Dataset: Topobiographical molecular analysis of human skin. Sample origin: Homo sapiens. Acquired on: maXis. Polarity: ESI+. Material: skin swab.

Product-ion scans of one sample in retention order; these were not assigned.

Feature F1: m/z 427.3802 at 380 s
(139.0680, 2)
(324.3252, 100)
(325.3261, 25)
(326.3304, 4)
(412.3372, 2)
(425.2917, 2)

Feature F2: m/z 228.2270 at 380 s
(105.0341, 6)
(116.9779, 5)
(121.1014, 5)
(124.0841, 6)
(140.9823, 5)
(145.9374, 9)
(150.0573, 11)
(155.1038, 5)
(161.0579, 7)
(163.9406, 5)
(167.1369, 5)
(177.0997, 9)
(181.9478, 5)
(195.1117, 13)
(196.9770, 7)
(198.1199, 7)
(204.1197, 7)
(204.9684, 5)
(211.0689, 7)
(226.0447, 4)
(226.0868, 6)
(228.2309, 100)

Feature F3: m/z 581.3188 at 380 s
(101.0584, 8)
(115.0528, 11)
(131.0695, 10)
(133.0845, 18)
(144.0734, 10)
(177.1132, 16)
(195.1369, 9)
(199.1288, 9)
(211.0746, 8)
(211.1324, 9)
(223.0924, 10)
(252.0435, 9)
(266.2559, 9)
(267.0545, 9)
(267.1599, 16)
(288.0876, 11)
(293.1750, 10)
(297.2380, 9)
(298.1696, 10)
(301.1332, 20)
(302.1402, 18)
(315.3030, 10)
(317.3114, 9)
(357.1560, 8)
(400.3186, 8)
(416.9361, 9)
(422.6798, 9)
(483.3336, 13)
(512.4699, 9)
(563.3879, 12)
(565.4504, 8)
(571.9030, 9)
(572.4044, 15)
(578.3672, 11)
(579.3467, 13)
(581.3270, 100)

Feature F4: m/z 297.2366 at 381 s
(95.0871, 11)
(97.0634, 8)
(109.0999, 23)
(111.1141, 8)
(121.0992, 17)
(123.1137, 20)
(127.1131, 27)
(133.1042, 10)
(135.1168, 10)
(138.1528, 7)
(139.1102, 13)
(147.1194, 10)
(149.0191, 8)
(151.1479, 10)
(155.1425, 28)
(168.1485, 8)
(169.1216, 64)
(170.1227, 13)
(173.1329, 33)
(177.0897, 19)
(177.1571, 15)
(187.1483, 12)
(209.1509, 12)
(227.1253, 7)
(251.2369, 21)
(252.2286, 8)
(257.2478, 32)
(258.2511, 25)
(261.1869, 8)
(261.2201, 21)
(264.1449, 8)
(275.2585, 17)
(277.2239, 9)
(279.2305, 100)
(280.2332, 29)
(297.2352, 12)

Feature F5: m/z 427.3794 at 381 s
(95.0854, 8)
(105.0707, 5)
(113.9614, 5)
(121.1014, 6)
(123.1093, 5)
(128.9974, 5)
(171.1160, 6)
(182.1087, 6)
(189.1594, 5)
(203.1437, 6)
(209.1524, 5)
(219.1662, 6)
(221.0895, 5)
(221.1427, 6)
(222.1402, 5)
(225.1311, 6)
(227.0624, 7)
(245.0322, 5)
(245.0664, 6)
(247.2468, 6)
(253.1969, 8)
(257.2466, 6)
(283.2888, 5)
(322.3032, 6)
(324.3245, 100)
(325.3269, 41)
(326.2485, 5)
(326.3409, 10)
(348.6963, 8)
(354.2050, 5)
(364.2661, 6)
(377.3056, 7)
(386.1965, 6)
(400.1236, 7)
(400.1714, 6)
(411.3067, 6)

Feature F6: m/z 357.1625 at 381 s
(91.0532, 4)
(105.0335, 27)
(119.0488, 7)
(120.0600, 3)
(129.0697, 2)
(130.0790, 3)
(131.0900, 3)
(132.1049, 2)
(137.0962, 3)
(159.1184, 4)
(161.0528, 2)
(163.0748, 100)
(163.1487, 2)
(164.0786, 3)
(177.0896, 35)
(178.0934, 5)
(181.9290, 2)
(199.1651, 2)
(207.1732, 3)
(209.1093, 2)
(220.1386, 3)
(221.2225, 2)
(235.0828, 2)
(263.2409, 3)
(285.1961, 2)
(301.1507, 3)
(307.1310, 3)
(324.3230, 2)
(325.1721, 3)
(328.7131, 2)
(336.6910, 3)
(338.2652, 2)
(355.2842, 5)

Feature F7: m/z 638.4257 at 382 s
(98.9838, 11)
(101.0604, 7)
(105.1074, 7)
(124.9984, 11)
(131.0741, 7)
(133.0886, 9)
(135.0831, 8)
(135.1173, 7)
(147.1157, 8)
(184.0728, 100)
(185.0718, 15)
(200.1005, 7)
(219.1250, 7)
(226.0898, 7)
(247.2093, 8)
(277.1694, 12)
(307.7026, 7)
(311.2141, 8)
(320.2363, 7)
(337.1024, 8)
(346.8610, 8)
(365.1374, 23)
(370.2172, 7)
(375.2570, 9)
(405.2343, 9)
(411.9254, 8)
(424.2345, 7)
(424.3942, 8)
(438.5381, 7)
(443.6951, 7)
(445.1956, 8)
(461.2449, 7)
(481.3109, 8)
(622.4095, 8)
(623.4483, 7)
(635.4156, 11)

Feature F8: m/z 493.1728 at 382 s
(97.0634, 62)
(105.0319, 100)
(106.0370, 54)
(113.0654, 56)
(113.1288, 56)
(127.1502, 69)
(135.1154, 56)
(141.1103, 54)
(149.0580, 54)
(161.1361, 56)
(187.1713, 59)
(193.1976, 51)
(199.0276, 56)
(233.1513, 54)
(235.0739, 74)
(255.1645, 51)
(259.0098, 74)
(263.1409, 51)
(273.1708, 59)
(297.7406, 59)
(307.2285, 54)
(327.2584, 51)
(348.0951, 54)
(368.2498, 64)
(370.0642, 51)
(386.2434, 79)
(391.3318, 62)
(392.7410, 59)
(393.2486, 56)
(417.2609, 67)
(419.1854, 64)
(455.3161, 72)
(456.3391, 54)
(457.3696, 56)
(461.8643, 54)
(480.2455, 67)

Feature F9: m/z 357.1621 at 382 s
(91.0542, 3)
(95.0835, 3)
(105.0325, 29)
(106.0368, 3)
(119.0489, 14)
(119.0838, 2)
(135.1149, 3)
(137.1404, 3)
(155.0988, 3)
(163.0746, 100)
(163.1080, 3)
(164.0778, 7)
(177.0901, 44)
(178.0949, 3)
(183.1403, 6)
(190.1231, 3)
(191.1415, 3)
(196.0181, 3)
(199.1677, 3)
(200.1369, 3)
(201.0521, 2)
(262.2160, 2)
(263.2472, 3)
(279.2386, 3)
(295.2277, 3)
(296.0481, 2)
(299.0592, 2)
(319.2202, 5)
(338.3389, 10)
(339.3402, 4)
(339.9455, 3)
(340.3708, 3)
(341.2811, 3)
(343.2489, 3)
(347.6870, 3)
(355.2807, 5)

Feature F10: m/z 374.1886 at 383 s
(91.0529, 5)
(92.0584, 7)
(97.1025, 5)
(105.0331, 22)
(109.0988, 5)
(115.0804, 5)
(119.0481, 70)
(125.1293, 6)
(150.0620, 6)
(155.1062, 5)
(163.0744, 85)
(164.0777, 5)
(174.1014, 6)
(177.0900, 100)
(177.1260, 5)
(178.0925, 12)
(179.0948, 5)
(185.1557, 6)
(189.1265, 5)
(191.1057, 5)
(193.1174, 5)
(196.0237, 5)
(201.1101, 6)
(215.1377, 5)
(231.0884, 5)
(238.1809, 5)
(263.2343, 6)
(283.2619, 5)
(295.1559, 5)
(312.1476, 12)
(313.1459, 5)
(322.1638, 6)
(331.2048, 6)
(337.2711, 9)
(372.2549, 5)
(372.2971, 5)

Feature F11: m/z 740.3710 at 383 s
(101.0574, 9)
(105.0331, 29)
(111.0434, 27)
(129.0527, 14)
(137.0943, 5)
(177.0907, 100)
(178.0937, 24)
(183.0999, 10)
(201.1103, 61)
(202.1140, 11)
(227.1263, 5)
(255.1558, 4)
(273.1701, 5)
(377.1949, 47)
(378.1966, 14)
(379.1953, 4)
(380.1520, 4)
(395.2070, 11)
(397.2044, 6)
(399.1720, 5)
(401.2156, 33)
(402.2165, 10)
(505.2337, 6)
(523.2504, 6)
(529.2629, 11)
(530.2704, 7)
(531.2612, 4)
(577.2994, 47)
(578.3065, 21)
(595.3075, 9)
(601.3195, 9)
(602.3272, 8)
(705.3436, 9)
(723.3597, 27)
(724.3569, 9)
(737.4966, 4)

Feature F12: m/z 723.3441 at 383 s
(101.0592, 12)
(105.0333, 28)
(106.0342, 8)
(111.0436, 16)
(123.0424, 7)
(129.0536, 14)
(133.0824, 7)
(146.1040, 10)
(177.0898, 100)
(178.0951, 9)
(183.1028, 14)
(201.1107, 61)
(202.1131, 14)
(273.1642, 11)
(274.1675, 8)
(365.1354, 61)
(366.1377, 17)
(367.1552, 13)
(377.1949, 64)
(378.1989, 15)
(379.1494, 72)
(379.2017, 8)
(380.1545, 27)
(381.1542, 7)
(383.2022, 10)
(401.2139, 44)
(402.2252, 17)
(473.2753, 7)
(529.2597, 20)
(577.2976, 39)
(578.3027, 16)
(595.3123, 8)
(601.3192, 16)
(705.3407, 18)
(707.4695, 7)
(721.4095, 7)
